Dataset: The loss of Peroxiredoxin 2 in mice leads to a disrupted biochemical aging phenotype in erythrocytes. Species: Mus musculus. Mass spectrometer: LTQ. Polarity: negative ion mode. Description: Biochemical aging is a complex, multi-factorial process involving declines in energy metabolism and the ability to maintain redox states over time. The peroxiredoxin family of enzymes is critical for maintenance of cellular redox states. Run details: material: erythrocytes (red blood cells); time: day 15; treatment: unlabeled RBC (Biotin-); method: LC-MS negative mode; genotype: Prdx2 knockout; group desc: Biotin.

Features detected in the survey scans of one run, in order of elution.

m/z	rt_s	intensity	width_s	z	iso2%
190.1	100	3.8e3	2	-	-
662.1	100	3.2e3	2	1	-
328.9	100	2.4e3	7	-	-
271.2	100	2.0e3	3	-	-
228.2	100	3.4e3	4	-	-
398.1	100	2.7e3	2	1	-
381.0	100	1.6e3	2	-	-
226.2	101	1.5e3	3	-	-
285.3	101	1.3e3	15	-	-
251.2	101	5.9e3	2	1	-
443.1	101	4.6e3	3	1	19
244.8	102	3.5e3	16	-	-
530.0	102	1.3e3	4	-	-
513.1	103	2.9e3	2	1	-
662.0	103	2.6e3	2	-	-
156.3	103	2.1e3	12	-	-
383.1	103	2.9e3	3	-	-
182.4	104	1.0e4	5	-	-
256.2	104	8.2e3	5	-	-
154.1	104	3.4e3	2	-	-
421.1	104	1.8e3	3	-	-
385.1	104	1.3e3	4	-	-
167.1	104	1.0e4	4	-	-
244.3	104	2.2e3	2	-	-
485.3	104	1.6e3	4	1	-
360.0	104	1.6e3	2	-	-
320.7	104	1.4e3	5	-	-
363.5	104	1.4e3	5	-	-
330.5	105	1.6e3	13	-	-
261.2	105	1.3e3	2	-	-
397.3	105	3.2e3	1	1	-
372.9	106	1.9e3	14	-	-
327.1	106	1.4e3	9	-	-
160.2	107	1.4e3	8	-	-
434.0	107	6.5e3	4	-	-
497.9	107	2.2e3	2	-	-
518.9	107	1.7e3	2	1	-
457.0	107	1.4e3	3	-	-
340.3	108	1.6e3	4	-	-
260.4	108	1.3e3	4	-	-
132.2	109	2.8e3	3	-	-
328.6	110	2.3e3	4	-	-
316.4	110	2.0e3	14	-	-
429.7	110	1.5e3	2	-	-
341.2	110	2.0e3	3	-	-
387.0	110	1.8e3	2	-	-
192.2	111	1.3e3	6	-	-
206.3	111	1.4e3	12	-	-
260.9	111	1.5e3	8	-	-
328.1	111	1.5e3	5	-	-
272.2	112	2.2e3	4	-	-
312.9	112	1.4e3	3	-	-
237.1	112	1.4e3	9	-	-
300.7	112	1.8e3	8	-	-
216.2	112	1.7e3	4	-	-
330.7	113	1.4e3	4	-	-
323.8	113	1.4e3	3	-	-
479.0	113	2.6e3	2	-	-
210.1	113	2.2e3	6	-	-
480.1	113	1.5e3	2	-	-
357.2	113	1.4e3	2	-	-
481.7	113	1.3e3	1	1	-
234.0	114	7.1e3	3	-	-
233.2	114	6.9e3	3	-	-
239.1	114	4.7e3	2	-	-
217.0	114	3.0e3	4	-	-
608.0	114	2.7e3	3	1	-
480.7	114	2.0e3	2	-	-
630.2	114	1.7e3	2	-	-
208.1	114	1.5e3	4	-	-
359.2	114	1.3e3	3	-	-
358.3	114	1.3e3	3	-	-
367.3	114	6.9e3	2	1	-
344.2	114	6.7e3	3	-	-
268.1	114	4.3e3	3	-	-
715.4	114	3.3e3	2	-	-
235.0	114	2.6e3	2	-	-
383.3	114	2.0e3	2	1	-
562.2	114	1.9e3	3	-	-
333.6	114	1.4e3	7	-	-
273.1	114	1.4e3	8	-	-
306.2	114	1.3e3	4	-	-
170.2	115	4.4e3	3	-	-
578.1	115	3.1e3	2	1	-
339.3	115	1.9e3	5	-	-
138.1	115	6.5e3	4	-	-
443.0	115	3.2e3	3	1	-
758.1	115	2.1e3	1	1	26
377.1	115	1.7e3	2	1	-
164.1	116	9.3e3	2	-	-
295.2	116	9.1e3	2	1	-
223.1	116	7.1e3	2	1	-
441.2	116	3.2e3	2	-	-
636.2	117	1.7e3	2	1	-
221.2	117	3.9e3	2	-	-
266.3	117	2.3e3	3	-	-
316.4	118	2.1e3	4	-	-
178.2	118	6.8e3	2	-	-
194.9	119	5.3e3	17	-	-
328.5	119	1.8e3	7	-	-
